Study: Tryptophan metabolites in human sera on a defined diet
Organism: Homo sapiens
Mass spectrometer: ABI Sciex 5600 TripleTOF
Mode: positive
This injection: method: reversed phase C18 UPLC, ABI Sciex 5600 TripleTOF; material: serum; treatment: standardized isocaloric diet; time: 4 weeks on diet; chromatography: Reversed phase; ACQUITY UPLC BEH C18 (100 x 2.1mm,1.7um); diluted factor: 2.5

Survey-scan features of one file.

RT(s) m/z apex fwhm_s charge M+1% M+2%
679 68.998 7.6e1 25 - - -
679 104.079 7.0e1 25 - - -
679 165.080 5.8e1 18 - - -
681 145.944 6.4e2 34 - - -
681 186.976 4.4e2 34 - - -
681 140.106 3.1e2 11 - - -
681 225.986 2.2e2 16 - - -
681 141.104 2.2e2 18 - - -
681 255.152 1.8e2 37 - - -
681 130.100 1.7e2 7 - - -
681 183.158 1.5e2 14 - - -
681 309.204 1.5e2 11 - - -
681 125.977 1.4e2 16 - - -
681 111.053 1.4e2 16 - - -
681 195.096 1.1e2 21 - - -
681 83.946 9.2e1 32 - - -
681 321.202 9.0e1 25 - - -
683 310.274 1.2e3 11 - - -
683 278.206 9.5e2 9 - - -
683 367.342 7.4e2 16 - - -
683 239.153 5.8e2 11 - - -
683 55.937 3.3e2 34 - - -
683 383.341 2.5e2 23 - - -
683 135.093 1.9e2 25 - - -
683 220.205 1.8e2 23 - - -
683 392.335 1.7e2 28 - - -
683 122.975 1.7e2 41 - - -
683 138.992 1.5e2 97 - - -
683 384.345 1.4e2 23 - - -
683 167.124 1.3e2 23 - - -
683 267.189 1.2e2 30 - - -
683 171.098 1.2e2 41 - - -
683 219.162 9.4e1 14 - - -
683 126.067 9.0e1 21 - - -
683 104.018 8.9e1 39 - - -
683 74.065 8.6e1 32 - - -
683 175.995 8.4e1 25 - - -
683 113.044 7.8e1 46 - - -
683 164.159 7.6e1 30 - - -
683 135.958 6.9e1 32 - - -
685 203.075 1.5e2 62 - - -
685 73.950 1.1e2 55 - - -
685 129.984 5.9e1 18 - - -
688 261.160 2.1e2 21 - - -
688 125.997 1.0e2 71 - - -
688 132.015 6.0e1 21 - - -
690 301.253 3.3e2 11 - - -
690 199.119 2.0e2 16 - - -
690 393.344 1.7e2 28 - - -
690 433.333 1.6e2 28 - - -
690 90.953 1.3e2 32 - - -
690 133.943 1.3e2 32 - - -
690 160.979 1.2e2 25 - - -
690 198.099 1.1e2 32 - - -
690 184.905 8.5e1 51 - - -
692 221.177 2.9e2 18 - - -
692 75.951 5.9e1 9 - - -
695 296.293 8.3e2 14 - - -
695 401.266 4.2e2 14 - - -
695 258.916 1.5e2 41 - - -
695 185.113 1.2e2 25 - - -
695 303.920 1.0e2 28 - - -
697 411.370 5.7e2 11 - - -
697 429.301 2.8e2 7 - - -
697 297.205 2.7e2 12 - - -
697 188.073 1.3e2 39 - - -
697 307.187 1.1e2 18 - - -
697 345.251 1.0e2 16 - - -
697 217.885 8.0e1 18 - - -
697 205.183 7.2e1 21 - - -
699 249.210 1.9e2 18 - - -
699 144.011 7.2e1 16 - - -
699 185.108 6.0e1 16 - - -
702 175.166 8.0e2 11 - - -
702 153.142 3.6e2 11 - - -
702 183.095 8.0e1 14 - - -
704 251.154 1.1e3 11 - - -
704 268.220 5.9e2 21 - - -
704 223.158 1.8e2 16 - - -
704 151.127 1.5e2 25 - - -
704 133.113 1.4e2 30 - - -
704 147.130 1.2e2 28 - - -
704 234.008 1.2e2 41 - - -
704 119.098 1.1e2 18 - - -
704 243.911 9.8e1 11 - - -
704 111.090 9.7e1 57 - - -
704 115.100 9.2e1 16 - - -
704 218.130 8.3e1 14 - - -
704 97.109 7.9e1 16 - - -
704 110.070 7.8e1 21 - - -
704 111.052 5.6e1 21 - - -
706 257.204 1.1e3 14 - - -
706 353.322 8.0e2 25 - - -
706 335.224 7.1e2 14 - - -
706 333.266 5.8e2 11 - - -
706 326.272 4.7e2 14 - - -
706 301.110 2.5e2 23 - - -
706 207.159 2.5e2 11 - - -
706 239.192 1.8e2 16 - - -
706 227.152 1.2e2 11 - - -
706 85.001 1.2e2 11 - - -
706 172.995 1.2e2 55 - - -
706 253.171 1.1e2 25 - - -
706 87.949 9.6e1 21 - - -
706 128.981 9.2e1 18 - - -
706 160.112 6.4e1 16 - - -
708 292.223 9.6e2 11 - - -
708 194.136 5.0e2 25 - - -
708 97.963 3.3e2 21 - - -
708 279.264 3.1e2 9 - - -
708 235.197 2.7e2 18 - - -
708 123.128 8.5e1 34 - - -
711 242.096 8.6e2 9 - - -
711 381.359 5.6e2 18 - - -
711 224.093 5.1e2 14 - - -
711 313.181 3.2e2 23 - - -
711 295.187 3.1e2 21 - - -
711 235.194 2.8e2 14 - - -
711 353.284 2.6e2 21 - - -
711 393.346 2.3e2 14 - - -
711 371.360 1.7e2 18 - - -
711 349.226 1.7e2 23 - - -
711 291.191 1.6e2 39 - - -
711 268.134 1.2e2 28 - - -
711 323.224 1.2e2 39 - - -
711 201.099 1.1e2 18 - - -
711 209.102 9.1e1 16 - - -
711 97.072 7.4e1 11 - - -
713 139.125 3.2e2 14 - - -
713 279.126 2.6e2 108 - - -
713 224.099 1.7e2 21 - - -
713 127.124 1.4e2 11 - - -
713 263.154 1.0e2 16 - - -
715 185.136 6.7e2 9 - - -
715 343.253 5.7e2 12 - - -
715 333.208 5.0e2 16 - - -
715 383.250 4.6e2 18 - - -
715 223.088 4.2e2 18 - - -
715 219.161 2.0e2 28 - - -
715 281.206 1.7e2 21 - - -
715 207.197 1.6e2 16 - - -
715 178.141 1.1e2 55 - - -
718 242.239 9.5e2 7 - - -
718 411.251 4.3e2 16 - - -
718 355.152 1.6e2 34 - - -
718 181.140 8.4e1 18 - - -
720 211.157 1.1e3 7 - - -
720 262.208 9.8e2 7 - - -
720 240.223 6.3e2 11 - - -
720 300.179 5.6e2 9 - - -
720 383.336 1.8e2 28 - - -
720 183.159 1.0e2 21 - - -
722 455.281 1.1e3 9 1 28 -
722 415.283 1.0e3 23 1 27 -
722 313.287 1.0e3 7 - - -
722 296.293 9.9e2 11 - - -
725 225.173 7.7e2 9 - - -
725 227.190 7.1e2 14 - - -
725 338.234 6.4e2 11 - - -
725 297.203 5.1e2 11 - - -
725 141.104 2.6e2 11 - - -
725 459.318 2.0e2 21 - - -
725 369.317 1.8e2 16 - - -
725 267.151 1.5e2 28 - - -
725 257.167 1.3e2 25 - - -
725 140.000 1.3e2 16 - - -
727 121.112 9.1e2 16 - - -
727 167.124 3.7e2 28 - - -
727 339.223 3.7e2 11 - - -
727 267.191 3.6e2 11 - - -
727 149.110 3.2e2 34 - - -
727 325.202 2.8e2 39 - - -
727 351.221 1.2e2 34 - - -
729 225.134 9.9e1 23 - - -
731 315.251 4.9e2 14 - - -
731 369.232 2.4e2 18 - - -
731 328.286 2.3e2 25 - - -
731 199.117 2.1e2 62 - - -
731 400.305 1.9e2 30 - - -
731 94.073 1.4e2 74 - - -
731 327.118 1.1e2 32 - - -
734 177.072 1.0e3 7 - - -
734 191.125 9.0e2 7 - - -
734 145.115 8.4e2 14 - - -
734 359.282 5.7e2 16 - - -
734 289.173 5.6e2 16 - - -
734 281.202 4.9e2 12 - - -
734 251.190 4.5e2 21 - - -
734 381.327 3.8e2 21 - - -
734 241.206 3.8e2 14 - - -
734 209.176 3.0e2 9 - - -
734 223.119 3.0e2 34 - - -
734 249.174 2.7e2 46 - - -
734 207.122 2.2e2 25 - - -
734 164.160 2.1e2 46 - - -
734 229.222 1.8e2 18 - - -
734 220.203 1.7e2 23 - - -
736 312.290 1.1e3 21 1 34 -
736 447.348 7.3e2 23 - - -
736 121.111 6.2e2 9 - - -
736 297.201 5.9e2 9 - - -
736 398.360 2.9e2 11 - - -
736 323.221 2.8e2 76 - - -
736 277.247 2.8e2 16 - - -
736 442.392 2.8e2 16 - - -
736 257.253 2.6e2 14 - - -
736 241.135 2.5e2 23 - - -
736 91.061 2.3e2 101 - - -
736 223.123 2.1e2 21 - - -
736 292.260 1.5e2 28 - - -
736 61.011 8.9e1 14 - - -
738 491.380 8.8e2 7 1 40 -
738 395.376 6.1e2 9 - - -
738 351.298 5.6e2 16 - - -
738 435.373 5.5e2 9 - - -
738 352.288 5.4e2 32 - - -
738 173.096 5.0e2 55 - - -
738 283.218 4.3e2 16 - - -
738 383.341 4.3e2 41 - - -
738 242.096 4.0e2 14 - - -
738 222.173 3.7e2 23 - - -
738 263.191 3.5e2 9 - - -
738 353.290 2.9e2 23 - - -
738 325.286 2.4e2 28 - - -
738 381.239 2.3e2 14 - - -
738 90.514 2.2e2 23 - - -
738 265.174 2.0e2 9 - - -
738 382.335 1.6e2 18 - - -
738 323.184 1.6e2 48 - - -
738 99.957 1.6e2 25 - - -
738 279.264 1.4e2 9 - - -
738 239.263 1.3e2 28 - - -
741 357.270 9.3e2 14 - - -
741 397.269 7.3e2 11 - - -
741 221.177 5.3e2 16 - - -
741 239.191 3.7e2 23 - - -
741 226.241 3.7e2 9 - - -
741 375.281 2.0e2 28 - - -
741 207.159 1.4e2 48 - - -
741 56.968 9.7e1 28 - - -
743 484.361 2.2e2 16 - - -
743 224.095 2.1e2 18 - - -
745 235.195 6.7e2 53 - - -
745 208.153 2.2e2 11 - - -
745 186.169 2.1e2 23 - - -
745 167.159 1.9e2 46 - - -
748 237.174 9.0e2 11 - - -
748 253.170 8.9e2 9 - - -
748 213.172 6.2e2 14 - - -
748 171.120 6.0e2 9 - - -
748 239.116 5.0e2 85 - - -
748 183.122 4.2e2 14 - - -
748 401.301 3.6e2 11 - - -
748 233.181 3.4e2 14 - - -
748 170.137 3.4e2 16 - - -
748 207.126 3.0e2 21 - - -
748 459.348 2.8e2 14 - - -
748 198.171 2.4e2 28 - - -
748 427.284 2.1e2 18 - - -
748 181.142 1.8e2 25 - - -
748 145.968 1.7e2 48 - - -
748 123.092 1.6e2 92 - - -
748 143.121 1.4e2 16 - - -
748 217.183 1.4e2 11 - - -
748 138.141 1.0e2 18 - - -
750 186.078 8.5e2 124 - - -
750 225.211 8.1e2 7 - - -
750 207.196 8.1e2 9 - - -
750 282.236 4.0e2 11 - - -
750 349.235 4.0e2 18 - - -
750 373.264 3.6e2 11 - - -
750 179.125 3.1e2 53 - - -
750 189.184 3.0e2 9 - - -
750 309.205 2.5e2 78 - - -
750 169.139 2.4e2 14 - - -
750 251.265 2.3e2 16 - - -
750 179.161 2.2e2 46 - - -
750 187.080 2.2e2 99 - - -
750 306.239 1.8e2 11 - - -
750 151.127 1.7e2 41 - - -
750 101.973 1.6e2 30 - - -
750 149.147 1.1e2 18 - - -
752 457.335 7.2e2 16 - - -
752 226.206 6.7e2 14 - - -
752 281.207 6.3e2 23 - - -
752 355.305 6.2e2 25 - - -
752 417.300 5.1e2 9 - - -
752 307.189 5.0e2 12 - - -
752 437.270 4.8e2 16 - - -
752 341.137 4.6e2 9 - - -
752 220.135 4.1e2 25 - - -
752 114.101 4.0e2 39 - - -
752 273.200 3.5e2 46 - - -
752 201.186 2.9e2 7 - - -
752 181.104 2.4e2 30 - - -
752 123.128 2.3e2 18 - - -
752 371.148 2.2e2 71 - - -
752 125.976 2.0e2 30 - - -
752 111.090 1.9e2 25 - - -
752 182.980 1.6e2 37 - - -
752 85.947 1.6e2 46 - - -
754 223.195 5.4e2 14 - - -
754 267.226 3.6e2 14 - - -
754 153.143 3.3e2 25 - - -
754 237.211 3.2e2 32 - - -
754 84.003 3.2e2 74 - - -
754 205.182 2.5e2 11 - - -
754 70.996 2.0e2 60 - - -
757 193.143 3.6e2 30 - - -
757 237.138 2.8e2 11 - - -
757 261.178 2.5e2 21 - - -
759 69.998 4.5e2 39 - - -
759 256.255 4.2e2 16 - - -
759 269.279 3.2e2 37 - - -
759 367.266 2.6e2 16 - - -
759 315.255 2.5e2 21 - - -
759 311.270 1.9e2 21 - - -
759 128.967 1.8e2 34 - - -
759 53.847 1.3e2 62 - - -
761 249.214 4.3e2 14 - - -
764 491.363 7.5e2 9 - - -
764 389.299 7.4e2 16 - - -
764 80.055 6.3e2 39 - - -
764 449.391 5.8e2 16 - - -
764 409.394 5.6e2 9 - - -
764 425.314 4.3e2 16 - - -
764 69.049 2.9e2 46 - - -
764 365.331 2.7e2 14 - - -
764 223.157 2.3e2 23 - - -
764 371.361 1.9e2 23 - - -
764 85.001 1.2e2 53 - - -
766 265.172 1.0e3 7 - - -
766 271.222 9.2e2 14 - - -
766 157.101 5.7e2 18 - - -
766 185.136 5.4e2 14 - - -
766 267.152 4.3e2 14 - - -
766 469.383 3.8e2 16 - - -
766 215.150 2.9e2 25 - - -
766 323.185 2.8e2 28 - - -
766 383.258 2.2e2 18 - - -
766 277.173 2.2e2 14 - - -
768 324.328 1.2e3 16 - - -
768 108.090 6.6e2 39 - - -
768 261.168 5.4e2 23 - - -
768 265.209 4.9e2 11 - - -
768 55.012 3.3e2 44 - - -
771 257.204 1.0e3 16 - - -
773 181.104 1.2e3 7 - - -
773 489.376 7.5e2 11 - - -
773 407.373 6.9e2 18 - - -
773 252.261 6.4e2 25 - - -
773 456.410 5.6e2 12 - - -
773 483.413 4.1e2 9 - - -
773 352.262 4.1e2 16 - - -
773 263.192 2.8e2 57 - - -
773 409.271 2.7e2 44 - - -
773 397.357 2.1e2 21 - - -
773 169.139 1.2e2 21 - - -
775 401.351 1.1e3 12 - - -
775 197.174 2.3e2 57 - - -
775 251.229 1.7e2 12 - - -
775 97.073 1.3e2 18 - - -
777 269.206 8.2e2 16 - - -
777 53.016 5.1e2 16 - - -
777 374.276 3.4e2 14 - - -
777 277.210 2.8e2 28 - - -
777 229.225 2.0e2 48 - - -
777 389.349 1.8e2 21 - - -
777 330.304 1.6e2 21 - - -
777 355.155 1.4e2 16 - - -
780 239.189 1.1e3 28 - - -
780 217.129 9.4e2 69 - - -
780 375.336 9.0e2 7 - - -
780 276.265 8.2e2 12 - - -
780 172.151 8.1e2 16 - - -
780 454.346 8.1e2 9 - - -
780 124.098 7.0e2 28 - - -
780 316.264 5.5e2 9 - - -
780 200.187 4.8e2 41 - - -
780 155.122 4.6e2 39 - - -
780 320.257 4.1e2 14 - - -
780 150.143 3.9e2 39 - - -
780 183.157 3.7e2 18 - - -
780 326.274 3.6e2 23 - - -
780 130.061 3.5e2 14 - - -
780 99.977 3.5e2 39 - - -
780 147.130 3.4e2 7 - - -
780 247.196 3.0e2 18 - - -
780 293.207 3.0e2 51 - - -
780 136.125 2.8e2 48 - - -
780 95.093 2.8e2 14 - - -
780 317.211 2.7e2 28 - - -
780 395.290 2.7e2 25 - - -
780 337.239 2.3e2 11 - - -
780 351.255 2.3e2 30 - - -
780 268.135 2.2e2 16 - - -
780 220.204 2.2e2 37 - - -
780 234.117 2.1e2 37 - - -
780 143.120 1.8e2 16 - - -
780 81.076 1.7e2 18 - - -
